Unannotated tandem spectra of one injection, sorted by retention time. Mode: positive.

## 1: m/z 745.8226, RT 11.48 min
w (up to 4%): [117.090 157.118 175.128 186.120 233.173 380.239 389.244 410.754 417.260 439.269 446.275 453.287 467.294 468.296 468.790 496.314 497.316 505.326 555.356 613.898 679.449 696.806 697.125 703.955 704.208 704.449 737.492]
vs (over 50%): [745.822]

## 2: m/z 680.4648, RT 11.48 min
m (4 to 15%): [175.130 344.209 351.219 375.225 389.242 409.753 460.793 492.305 563.368 607.396 666.431 666.628]
s (15 to 50%): [117.090 373.231 402.256 409.260 431.272 433.268 438.280 447.282 460.293 467.301 621.402 665.437 678.434]
vs (over 50%): [203.050 678.684 678.932]

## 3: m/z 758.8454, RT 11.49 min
s (15 to 50%): [99.077 186.121 345.197 374.220 438.277 439.275 519.829 548.844 621.411 737.488 755.494]
vs (over 50%): [117.089 175.125 403.246 409.258 432.265 447.289 461.286 467.300 490.301 496.323 519.321 548.339 577.365 679.445 714.956 715.206 715.458]

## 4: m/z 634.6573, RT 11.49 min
w (up to 4%): [206.890 403.244 468.298 511.318 525.343 527.330 533.336 546.350]
m (4 to 15%): [203.053 424.265 489.317]
vs (over 50%): [634.659]

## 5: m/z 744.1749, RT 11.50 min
s (15 to 50%): [115.074 117.087 233.176 410.251 467.298 467.805 505.328 549.345 563.367 726.214]
vs (over 50%): [175.130 186.123 388.238 389.240 409.258 438.280 439.266 447.282 468.291 496.317 497.312 555.358 584.372 621.408 679.455 703.952 704.200 704.450]

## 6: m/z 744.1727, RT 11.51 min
s (15 to 50%): [99.080 157.117 233.174 313.193 389.243 431.275 468.287 497.307 507.303 526.331 555.346 607.396 621.409 679.449 739.469]
vs (over 50%): [117.089 438.280 439.274 447.288 467.300 504.320 505.321 563.369 623.392 704.197 704.452 704.697 737.490]

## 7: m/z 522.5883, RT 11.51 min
w (up to 4%): [203.048 519.552]
m (4 to 15%): [270.313 520.573]
vs (over 50%): [522.587]

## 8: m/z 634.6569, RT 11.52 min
w (up to 4%): [174.010 405.237 425.261 447.286 547.354]
m (4 to 15%): [203.050 418.243]
vs (over 50%): [634.655]

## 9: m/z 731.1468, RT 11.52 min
w (up to 4%): [117.088 175.127 203.046 380.231 388.236 389.243 409.257 438.284 446.278 447.283 467.304 482.311 504.311 505.322 525.338 533.340 562.361 563.363 679.447 682.459 682.787 693.190 693.442 695.443 714.953 715.203]
m (4 to 15%): [682.118]
vs (over 50%): [731.149]

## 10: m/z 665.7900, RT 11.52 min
s (15 to 50%): [115.072 117.089 175.130 273.183 306.810 313.192 331.204 342.209 351.220 365.097 371.230 380.240 409.765 438.284 438.780 467.799 496.830 505.325 506.332 525.345 525.841]
vs (over 50%): [389.242 409.261 447.287 467.305 496.321 563.365 621.406]

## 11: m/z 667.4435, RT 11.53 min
w (up to 4%): [99.079 117.089 157.119 175.130 186.121 233.171 313.195 351.221 371.234 380.239 380.739 409.762 438.788 467.300 467.800 496.321 505.324 525.341 563.363 564.370 583.382 622.410]
m (4 to 15%): [389.244 409.261 438.279 447.285 621.403]
vs (over 50%): [667.441]

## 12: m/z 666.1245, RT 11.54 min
s (15 to 50%): [157.117 175.130 186.123 203.048 351.216 365.095 371.238 400.258 438.781 448.290 467.800 496.821 525.346 525.839 554.365]
vs (over 50%): [380.238 389.247 409.261 409.759 438.279 447.284 467.299 496.319 505.324 563.365 621.406]

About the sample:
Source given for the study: food metagenome
Instrument: maXis
Study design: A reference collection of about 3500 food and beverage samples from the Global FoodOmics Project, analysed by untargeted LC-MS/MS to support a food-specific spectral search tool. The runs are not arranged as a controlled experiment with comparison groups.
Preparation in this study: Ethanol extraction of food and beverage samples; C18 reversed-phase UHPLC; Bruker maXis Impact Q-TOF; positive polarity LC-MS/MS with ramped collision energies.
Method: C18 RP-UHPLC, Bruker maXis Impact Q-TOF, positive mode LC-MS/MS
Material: food and beverage
Extract: ethanol
Study: Global Foodomics dataset 3500
Keywords: food
